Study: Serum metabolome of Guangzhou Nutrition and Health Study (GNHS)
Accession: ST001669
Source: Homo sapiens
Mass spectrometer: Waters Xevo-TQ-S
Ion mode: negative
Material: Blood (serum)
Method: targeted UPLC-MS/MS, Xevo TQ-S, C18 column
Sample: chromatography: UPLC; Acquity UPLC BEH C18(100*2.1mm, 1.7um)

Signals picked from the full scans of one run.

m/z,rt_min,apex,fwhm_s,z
298.000,8.13,9.6e2,1,-
304.000,8.17,7.0e2,1,-
250.000,8.24,1.3e4,3,-
